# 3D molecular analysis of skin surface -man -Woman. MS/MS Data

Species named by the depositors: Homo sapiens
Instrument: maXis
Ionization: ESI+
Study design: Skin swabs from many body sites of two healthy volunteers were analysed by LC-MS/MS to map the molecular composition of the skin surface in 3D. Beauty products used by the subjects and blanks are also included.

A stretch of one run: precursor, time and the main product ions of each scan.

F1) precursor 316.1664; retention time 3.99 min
105.0351 5
126.0259 6
149.0611 11
187.1023 8
202.0926 6
277.8235 7
280.1074 5
313.7318 5
314.1444 7
316.1661 100

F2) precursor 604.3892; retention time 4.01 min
151.0359 47
210.1101 50
219.1195 47
493.1679 53
573.7281 52
581.2566 40
587.3522 100
588.3586 44
601.2352 49
601.2730 49

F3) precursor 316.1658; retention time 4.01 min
133.0821 22
149.0611 34
150.0591 20
155.0989 21
162.0233 19
190.1145 18
221.1423 21
222.1438 18
313.6649 18
316.1646 100

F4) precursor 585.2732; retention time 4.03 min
117.0399 3
117.0894 3
313.2065 3
477.3619 3
502.8770 3
511.2516 3
561.2692 3
564.2869 3
564.7905 3
585.2715 100

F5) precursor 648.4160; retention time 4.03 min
129.0896 15
131.0668 17
261.1760 17
310.1810 14
328.8212 14
391.9000 15
455.2843 18
611.3323 25
631.3906 35
648.4158 100

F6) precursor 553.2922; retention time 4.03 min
231.0899 8
279.0089 8
349.6818 8
404.0297 9
459.2254 9
524.2849 9
524.7982 8
535.3242 9
550.8111 27
553.2886 100

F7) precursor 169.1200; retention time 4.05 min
92.8761 2
108.9486 9
111.0360 9
111.1136 6
129.1259 7
130.0072 9
149.9615 3
169.1192 100

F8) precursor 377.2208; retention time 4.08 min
98.9751 11
230.0833 11
231.0894 53
232.0918 14
239.1748 11
249.0984 100
250.1037 14
267.1118 12
312.1546 11
377.2210 16

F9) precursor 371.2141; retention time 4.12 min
188.1017 34
199.1296 58
210.1152 90
230.1317 65
265.1652 38
270.0752 33
274.1563 82
296.1671 35
360.2263 36
371.2112 100

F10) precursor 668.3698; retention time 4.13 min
131.0668 20
147.0460 30
151.0222 49
185.0820 18
510.5292 21
541.3037 49
542.3014 22
616.3141 23
616.3530 20
668.3743 100

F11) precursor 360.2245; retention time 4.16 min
146.0921 21
210.1132 29
213.1098 22
224.0616 22
264.1587 23
275.1200 22
279.1358 26
350.1714 100
350.6766 24
352.1731 23

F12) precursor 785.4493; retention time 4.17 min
177.1144 6
219.8450 8
221.1750 9
429.2319 7
470.6806 6
697.7310 6
707.4222 7
743.3991 17
744.4063 17
785.4468 100

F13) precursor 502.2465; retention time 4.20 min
238.8853 9
278.1255 9
279.1588 9
331.1716 13
341.1704 9
453.2585 10
499.2641 10
499.7722 18
499.9359 8
502.2479 100

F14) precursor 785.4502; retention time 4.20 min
105.0330 78
403.9940 76
409.2436 88
411.0091 88
426.9460 71
622.9239 82
644.6800 100
649.3174 71
685.4196 90
701.7791 96

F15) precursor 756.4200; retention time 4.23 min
103.0213 66
169.0394 82
177.0321 77
235.1042 76
251.9171 74
370.0691 87
479.2296 81
514.0750 100
669.3559 73
722.9103 71

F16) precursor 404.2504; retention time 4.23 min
133.0855 49
155.0939 54
210.1167 44
221.1376 62
243.1525 47
254.1438 61
348.1850 100
348.6874 73
394.1985 58
394.7016 49

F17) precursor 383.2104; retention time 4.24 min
102.0649 14
133.0522 12
221.1422 20
318.6796 14
335.1022 12
372.2155 21
372.6986 13
380.7231 22
381.2157 18
383.2129 100

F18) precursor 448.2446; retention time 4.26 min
166.0947 7
188.1029 7
265.1620 7
292.3267 6
422.1604 8
438.2559 7
445.7678 11
446.1980 9
446.2672 6
448.2442 100

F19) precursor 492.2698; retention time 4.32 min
210.1131 7
274.1667 6
353.6837 6
433.8420 7
458.2220 10
471.7608 6
481.2837 12
489.7905 20
490.2898 14
492.2709 100

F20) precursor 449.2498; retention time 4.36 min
155.1088 35
243.1525 37
264.1325 35
265.1201 40
279.1198 37
435.8595 35
437.3060 35
446.2231 65
446.8972 38
449.2532 100

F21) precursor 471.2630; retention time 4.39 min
243.1587 32
265.1635 35
422.0701 35
445.8843 39
447.0366 52
455.8666 59
461.2582 34
461.7713 33
468.2651 42
471.2681 100

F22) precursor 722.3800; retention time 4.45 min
188.0211 16
191.0709 17
415.0505 18
459.9644 16
562.2825 18
603.0856 21
672.3261 16
686.2856 16
719.8892 26
722.3744 100

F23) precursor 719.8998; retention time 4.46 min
144.0735 100
147.0415 81
409.6830 78
414.7424 66
480.8524 66
597.9399 71
625.8291 86
639.3400 67
667.3551 67
716.7435 100

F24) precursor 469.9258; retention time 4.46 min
221.1395 82
243.1497 78
261.1556 85
276.1510 80
331.1638 98
353.2010 82
360.0530 78
426.9999 80
430.0612 93
455.9096 100

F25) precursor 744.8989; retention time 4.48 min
151.9696 20
591.4752 23
693.4587 18
700.3312 18
741.4490 21
741.8338 21
742.4048 42
742.9266 20
743.2657 20
744.8986 100

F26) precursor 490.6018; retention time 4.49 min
158.9601 90
221.1338 86
243.1468 98
257.1220 100
292.9978 88
305.8260 85
353.8488 86
366.1976 86
376.2022 88
412.2415 98

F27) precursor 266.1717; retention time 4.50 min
113.0736 27
124.0520 27
156.9738 26
167.0736 23
188.0622 24
189.1309 26
200.9600 25
219.1729 32
223.0559 25
266.1722 100

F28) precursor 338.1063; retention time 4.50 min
193.9958 65
254.9595 55
276.0884 53
293.2261 85
304.8070 70
316.0387 63
325.3197 77
338.1075 100

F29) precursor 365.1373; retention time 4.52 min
178.9788 13
218.8752 14
265.0134 12
266.1812 13
284.0958 11
303.0752 13
359.2415 12
362.2090 9
363.2173 15
365.1357 100

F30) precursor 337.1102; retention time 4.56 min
78.8986 62
94.1040 31
214.0318 46
264.8286 11
271.0822 100
290.8210 33

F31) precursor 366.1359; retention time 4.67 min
84.9856 32
239.2180 30
264.9908 41
283.1473 33
299.1932 33
303.0580 23
308.1693 26
323.9353 24
344.0666 41
366.1382 100

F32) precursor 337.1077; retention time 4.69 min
223.0942 18
224.9054 14
245.0122 20
263.0082 14
267.2798 16
274.2655 17
275.0935 18
321.3039 16
334.8147 11
337.1027 100

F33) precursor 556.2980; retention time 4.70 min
221.1394 79
255.0259 87
295.1203 87
304.1577 84
369.0899 80
394.6595 82
439.2689 79
502.0969 84
538.6315 100
541.2770 79

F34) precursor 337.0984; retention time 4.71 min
78.9517 14
96.9931 12
105.0637 11
167.0786 11
205.0889 15
218.9134 16
310.8899 17
320.3591 13
320.6656 11
337.1027 100

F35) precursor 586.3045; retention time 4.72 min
223.0586 65
251.0840 49
281.0477 58
293.0928 55
378.1809 70
457.7941 62
546.0524 56
583.2911 96
583.7755 100
584.7893 53

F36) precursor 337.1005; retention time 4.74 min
239.1194 31
253.3188 6
285.1635 21
307.0869 27
313.8907 19
335.0989 17
335.1863 22
337.1026 100

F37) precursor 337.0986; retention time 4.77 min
257.1822 100

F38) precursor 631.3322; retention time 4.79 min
250.1763 32
287.1699 34
309.1129 32
402.6948 44
414.2272 35
541.3182 47
627.2830 32
627.8010 52
627.8365 75
628.3085 100

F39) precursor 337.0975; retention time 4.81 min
193.9980 16
197.7697 22
203.0584 13
223.1088 16
225.1469 16
250.1762 20
290.8851 14
292.7619 12
335.1785 16
337.0987 100

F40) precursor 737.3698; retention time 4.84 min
538.6220 30
697.4307 30
709.8536 24
734.0574 45
734.3873 59
734.9009 30
735.0660 27
735.3919 25
735.7301 28
737.3770 100

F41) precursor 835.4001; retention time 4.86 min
388.0178 20
390.9402 17
441.8345 18
554.0494 17
649.2832 19
659.7216 17
681.8561 18
750.6528 25
793.0445 18
835.3958 100

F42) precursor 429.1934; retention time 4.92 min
158.9648 18
164.8145 21
207.0431 19
226.9546 18
227.1598 100
249.0978 23
256.7355 20
413.7009 19
417.9625 21
429.1901 55

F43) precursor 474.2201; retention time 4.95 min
199.0877 46
207.0313 43
224.9083 32
225.0485 43
425.2288 51
445.2081 50
454.7202 39
463.7025 51
466.5485 36
474.2198 100

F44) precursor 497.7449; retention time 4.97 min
112.0768 37
209.0241 29
268.9519 31
276.9587 31
324.1790 26
365.1318 24
495.1818 27
495.2350 100
495.7296 58
496.1389 26

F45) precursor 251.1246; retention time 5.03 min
114.0874 48
175.2256 49
182.9656 54
207.1406 45
211.9521 52
216.9331 48
223.9424 61
249.0697 64
249.1062 62
251.1214 100

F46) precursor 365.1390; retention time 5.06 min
138.0695 68
142.9983 93
229.8035 61
243.1066 91
244.1224 70
251.0939 64
290.1566 100
295.0866 70
363.1798 87
363.2519 68

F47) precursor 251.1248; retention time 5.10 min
99.9854 10
105.0310 13
114.9478 11
171.0248 12
228.0954 14
231.8320 11
232.0836 15
247.0444 21
249.2177 11
251.1256 100

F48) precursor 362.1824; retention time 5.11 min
163.0688 33
226.9455 37
245.0151 34
246.0880 50
248.1131 44
249.1417 35
251.1217 100
252.1276 44
285.0960 42
324.0924 39

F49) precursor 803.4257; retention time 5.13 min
553.9357 50
611.0143 42
625.2358 46
723.0066 39
751.3111 46
755.0966 35
759.7197 37
801.0725 35
801.3768 45
803.4196 100

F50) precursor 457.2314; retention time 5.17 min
83.9247 48
192.1123 39
221.0448 36
230.9118 44
271.1038 42
297.1343 41
335.1827 36
371.1826 48
392.2040 55
457.2262 100

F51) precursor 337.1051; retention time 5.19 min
158.9625 59
214.0349 49
223.0439 49
227.1658 66
249.0416 55
285.9676 100
329.2516 13
331.2409 89
335.1866 65
335.2121 48

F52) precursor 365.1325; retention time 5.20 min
136.9421 15
158.9584 18
244.2871 15
246.7289 14
271.7828 15
285.2679 14
303.2209 13
323.2229 13
339.0493 13
365.1352 100

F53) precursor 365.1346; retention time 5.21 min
133.1329 8
160.1039 7
218.8724 10
233.2468 11
295.0831 10
304.8904 8
307.3839 9
329.9781 10
338.8626 11
365.1352 100

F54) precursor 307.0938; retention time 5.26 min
156.8018 16
197.0181 18
209.0271 17
260.9565 26
261.0111 16
284.1161 21
291.0896 22
305.0920 16
305.1679 18
307.0942 100

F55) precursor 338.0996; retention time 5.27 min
93.0683 72
111.0006 70
193.8600 84
211.0434 100
225.9038 78
233.1131 74
280.2578 96
284.1229 84
292.9032 66
311.1852 74

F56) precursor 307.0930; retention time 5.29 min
159.0025 19
171.0251 15
194.8531 17
197.0237 16
206.9315 14
230.8725 17
282.0997 14
300.2439 19
305.1645 18
307.0900 100

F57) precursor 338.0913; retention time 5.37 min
272.9420 76
277.1108 65
280.2074 80
285.1332 100
289.9425 61
292.2211 83
295.0793 61
314.8787 83
335.1133 61
336.1416 72

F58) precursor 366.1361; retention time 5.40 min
111.0532 18
183.0980 12
231.0879 15
232.8947 16
266.1754 17
267.8861 11
304.9674 11
341.2488 14
342.2754 13
366.1414 100

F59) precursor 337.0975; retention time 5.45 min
178.0479 86
180.1602 67
198.9585 66
205.0289 71
227.1556 74
253.7972 60
257.2492 74
266.8861 76
278.1986 100
321.2003 76

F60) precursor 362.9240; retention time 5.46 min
226.9570 57
243.0844 63
295.1613 100
305.2480 74
318.9783 61
361.1640 54

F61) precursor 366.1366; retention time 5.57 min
123.0719 75
177.0934 94
237.1049 81
248.0094 59
273.1364 73
280.9746 100
297.1655 67
299.0935 52
301.2038 64
343.7678 56

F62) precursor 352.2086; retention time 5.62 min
127.9188 6
137.9827 8
169.0292 9
239.1286 7
247.1541 7
264.9647 6
279.7612 7
320.1205 7
350.1700 7
352.2075 100

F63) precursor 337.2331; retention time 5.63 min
113.0629 15
113.0798 12
235.8191 20
296.1470 12
301.1758 13
318.7722 18
319.2023 14
326.9079 18
335.1803 17
337.2340 100

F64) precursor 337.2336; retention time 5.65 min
97.9875 6
121.0268 9
139.1495 11
231.1719 8
298.7008 11
309.7644 10
318.7615 12
320.0314 7
335.1862 9
337.2354 100

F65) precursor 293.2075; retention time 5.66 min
226.9487 30
233.1127 36
251.1439 37
264.9290 38
268.1525 41
273.2134 41
291.0722 22
291.1469 48
293.2049 100

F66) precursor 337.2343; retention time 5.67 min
136.0722 11
207.1720 12
222.0075 15
228.8236 9
230.2469 10
298.3053 10
319.2664 13
321.2503 12
331.2189 9
337.2346 100

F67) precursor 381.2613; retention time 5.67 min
81.8697 24
169.1197 34
249.1827 24
253.2079 31
271.0251 31
295.1921 21
312.1827 26
331.2225 36
379.1762 38
381.2584 100

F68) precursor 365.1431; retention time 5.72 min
120.9852 100
216.8862 58
226.9487 77
250.1766 88
264.0972 58
341.9799 70
363.1565 58
363.1869 72
363.2172 70
363.2551 70

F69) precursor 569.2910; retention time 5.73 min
221.1365 100
321.1042 44
403.0867 46
484.9461 47
547.5931 52
548.2593 44
553.9222 44
559.2989 52
559.5013 46
566.7987 47

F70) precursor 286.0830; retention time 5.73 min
121.0686 75
135.0482 100
146.1187 70
172.0601 30
217.0536 63
217.0858 81
220.9356 63
238.9412 86
244.2375 86
266.0483 63

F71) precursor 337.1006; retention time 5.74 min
133.1696 18
227.0450 11
235.0255 11
277.1710 11
335.1394 14
335.1977 10
337.1006 100

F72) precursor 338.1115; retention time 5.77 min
93.0413 54
107.9662 49
142.8744 43
184.8415 42
227.0958 59
270.2754 54
279.1158 55
321.2184 45
336.0506 38
338.1079 100

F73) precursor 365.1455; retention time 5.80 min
191.9170 38
226.9511 75
258.7142 36
296.9670 72
303.9324 69
308.8097 59
317.9351 64
322.9731 42
349.2740 82
363.1651 100

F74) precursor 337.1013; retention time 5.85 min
109.1254 8
146.9981 8
211.1676 8
219.8362 7
252.1228 11
256.7485 9
281.1513 9
320.0174 8
335.2593 8
337.1040 100

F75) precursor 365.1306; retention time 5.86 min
156.9538 69
173.2054 100
212.2130 60
226.8499 88
268.0182 81
284.7906 48
288.0371 88
288.9032 40
296.9012 85
361.9212 63

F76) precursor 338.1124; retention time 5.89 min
151.1463 47
217.9752 92
259.1686 57
264.1460 96
286.0182 69
300.1511 100

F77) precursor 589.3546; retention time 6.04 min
210.1220 52
252.0851 40
462.8593 51
574.7404 45
586.0422 90
586.1915 40
586.2782 44
586.9338 43
587.2859 48
589.3600 100

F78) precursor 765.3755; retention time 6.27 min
438.8312 28
634.4527 31
719.0261 30
719.6987 30
747.0248 29
761.0435 33
762.6862 31
763.0507 46
763.7267 30
765.3719 100

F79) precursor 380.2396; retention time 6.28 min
101.8931 9
152.0380 9
204.1150 8
249.8836 8
335.2589 9
339.3640 11
342.1489 8
353.7432 8
378.2231 8
380.2403 100

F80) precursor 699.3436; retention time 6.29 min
321.1680 23
342.0053 25
417.9298 24
479.2557 27
642.4330 26
667.8840 25
696.3582 26
696.8580 24
697.3096 27
699.3342 100

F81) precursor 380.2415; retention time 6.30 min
97.0225 14
137.1307 10
221.2490 11
239.2338 19
290.2206 9
316.2294 7
380.2375 100

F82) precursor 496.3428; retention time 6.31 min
104.1071 16
134.9555 22
154.1014 20
258.0992 22
259.2581 22
277.0016 20
292.1328 21
419.2415 22
493.1108 17
496.3364 100

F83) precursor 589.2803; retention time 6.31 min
340.1384 38
365.1505 41
499.2423 40
556.7599 42
575.1024 41
585.8583 40
586.5963 42
587.2707 100
587.6116 57
589.2839 62

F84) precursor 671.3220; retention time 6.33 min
185.0420 21
203.0619 19
235.1018 19
280.8713 26
436.1756 19
485.2581 19
487.8747 25
546.2253 23
603.3335 100
604.3357 67

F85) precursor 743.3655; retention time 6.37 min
185.0391 17
423.1917 17
438.9104 17
529.3321 17
604.3347 33
607.9294 25
677.8389 17
700.7732 20
740.8618 19
743.3676 100

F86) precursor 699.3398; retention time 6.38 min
204.0527 12
207.0747 11
221.1247 11
350.8931 9
404.1505 9
538.2623 15
685.9520 15
696.8599 19
697.3632 19
699.3377 100

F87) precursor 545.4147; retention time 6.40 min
77.0882 7
150.1129 10
311.2867 10
333.1427 8
497.8647 7
508.6566 10
542.3382 9
542.5931 13
542.9270 12
545.4146 100

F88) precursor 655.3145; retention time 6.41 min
265.0912 7
349.1148 20
397.2301 7
547.3185 8
600.3222 10
630.6432 11
652.8362 10
653.3354 13
653.7737 8
655.3120 100

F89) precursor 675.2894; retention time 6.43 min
232.1330 13
286.1062 11
365.1367 100
366.1417 25
384.7087 13
604.3253 15
637.8077 12
642.3296 11
656.3683 12
666.5653 12

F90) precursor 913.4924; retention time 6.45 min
203.0521 25
220.9301 14
284.0328 14
403.2998 15
423.2775 42
603.3352 100
604.3318 30
605.3133 15
605.3605 16
606.3421 26

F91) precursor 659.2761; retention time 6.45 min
207.0323 23
345.2462 20
346.8828 18
349.1193 100
349.1602 25
350.1220 48
351.1552 18
631.7902 20
640.8223 26
655.8307 33

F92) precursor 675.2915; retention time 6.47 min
133.0845 17
321.2327 15
342.0206 15
365.1342 100
366.1416 30
487.2106 17
499.7629 17
541.0828 16
605.3361 15
672.4191 19

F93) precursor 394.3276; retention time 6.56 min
264.3301 31
287.8857 23
295.1888 24
334.1340 31
353.2907 27
354.2303 24
376.2442 23
391.3727 25
392.3128 25
394.3315 100

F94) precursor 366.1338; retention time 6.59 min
165.8281 100
175.9509 85
233.9554 73
253.9148 32
284.8847 81
297.2477 68
311.2376 88
349.9059 61
361.8606 37

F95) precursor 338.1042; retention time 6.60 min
79.9808 56
132.9812 57
200.2241 46
232.2143 52
243.1994 89
265.8241 73
302.8674 62
313.0768 100
336.1236 73
336.1649 65

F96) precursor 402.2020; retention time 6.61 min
111.9988 14
145.0523 16
173.0744 14
268.1233 12
288.8964 14
291.0690 14
302.2372 15
330.8170 12
333.1380 13
402.2027 100

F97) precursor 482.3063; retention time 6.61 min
255.9550 15
281.1012 19
284.2937 16
296.9251 19
356.8914 16
369.0862 25
433.8960 14
479.7924 23
480.5469 17
482.3087 100

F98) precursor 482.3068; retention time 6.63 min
217.1853 5
278.8798 11
286.3142 13
313.2810 16
319.7610 9
351.0982 16
398.9138 13
460.8613 10
479.8186 14
482.3065 100

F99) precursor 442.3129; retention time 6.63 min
135.0596 38
137.8752 36
187.0562 24
193.1455 38
297.2271 22
313.2705 29
333.1472 100
348.1730 39
402.2034 42
442.3193 49

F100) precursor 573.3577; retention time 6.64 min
131.0466 25
235.0984 25
256.1429 25
263.1310 40
521.5260 40
541.7821 29
553.9271 29
570.3108 27
571.3141 38
573.3580 100

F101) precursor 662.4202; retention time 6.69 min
284.7075 52
313.7542 44
333.1490 44
555.9401 62
640.9987 67
643.3340 54
646.3311 50
656.6898 47
658.8746 46
662.4164 100

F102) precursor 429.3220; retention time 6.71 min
97.0267 45
109.0259 24
120.9790 25
136.8469 25
226.9491 46
267.2691 100
268.2623 25
363.2931 42
427.2766 31
429.3216 50

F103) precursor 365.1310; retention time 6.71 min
209.8830 81
226.9554 100
284.9828 91
308.1071 77
335.3367 84
349.1848 67
352.7906 42
359.9746 47
362.1455 54
363.2903 81

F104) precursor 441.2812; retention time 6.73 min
236.8934 21
306.9059 21
307.1326 18
333.1383 21
337.0952 20
372.2095 24
378.8357 23
391.8813 16
438.3730 20
441.2802 100

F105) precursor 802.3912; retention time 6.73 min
321.1758 30
631.2236 26
640.0352 25
722.9065 26
766.8148 26
778.3828 27
778.6938 30
799.9108 31
800.4209 28
802.3864 100

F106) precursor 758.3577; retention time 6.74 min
226.9522 31
269.9746 45
412.8964 32
483.0331 36
595.9368 35
647.7828 35
754.9013 32
755.1036 36
755.9133 34
758.3680 100

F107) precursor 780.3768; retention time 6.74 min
491.2788 53
631.3702 47
681.3365 44
700.2943 48
701.8279 44
715.8492 41
733.2878 47
734.8031 70
778.4105 76
780.3688 100

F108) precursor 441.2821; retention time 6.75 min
174.2049 9
329.1974 8
333.1381 9
371.1694 13
374.7557 7
380.1810 9
407.0527 14
434.4560 8
439.2192 12
441.2806 100

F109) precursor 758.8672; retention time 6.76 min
307.8864 18
634.3476 19
679.8252 21
703.1517 19
715.3089 17
717.3247 22
717.4100 17
730.5951 23
756.8874 18
758.8572 100

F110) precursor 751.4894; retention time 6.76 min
226.9549 49
277.1343 41
333.1366 51
391.8772 41
441.2780 45
566.2684 43
729.3475 62
730.5682 59
749.4609 100
749.6875 93

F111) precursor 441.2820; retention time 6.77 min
225.2636 5
284.2671 5
309.1415 7
321.2008 6
329.1830 5
329.2300 6
344.8795 6
373.0547 8
439.2654 12
441.2825 100

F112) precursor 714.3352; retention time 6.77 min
210.1018 34
270.9730 33
311.2132 32
595.5045 33
685.5303 44
699.8499 44
700.0679 35
710.8893 32
711.8520 66
714.3378 100

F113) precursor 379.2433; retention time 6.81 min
147.9338 10
158.0132 10
214.9127 9
226.9553 10
249.1520 14
264.9345 10
273.3046 9
377.2613 10
377.2883 10
379.2452 100

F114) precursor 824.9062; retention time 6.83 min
110.0193 15
226.9610 20
264.2010 14
408.3148 14
441.0985 16
779.2104 23
786.5950 17
821.9791 21
822.9296 17
824.9022 100

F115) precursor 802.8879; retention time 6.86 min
337.1024 20
365.8053 21
387.2887 33
399.1247 21
598.3929 21
785.3616 28
799.1767 21
800.4141 23
801.1529 21
802.8844 100

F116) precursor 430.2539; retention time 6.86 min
109.0277 13
127.0351 22
145.0572 15
167.1919 15
188.0266 14
211.8131 15
263.2022 14
285.2747 13
428.3626 15
430.2543 100

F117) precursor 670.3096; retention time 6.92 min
365.1316 11
387.3042 9
559.1813 10
613.3542 11
622.3087 12
660.2528 10
661.8392 11
667.2985 14
668.3417 11
670.3121 100

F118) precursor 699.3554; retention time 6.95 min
207.0348 25
323.1549 27
340.1571 25
352.8572 27
628.8605 25
629.3597 25
631.3691 100
632.3773 57
635.4160 25
653.3518 32
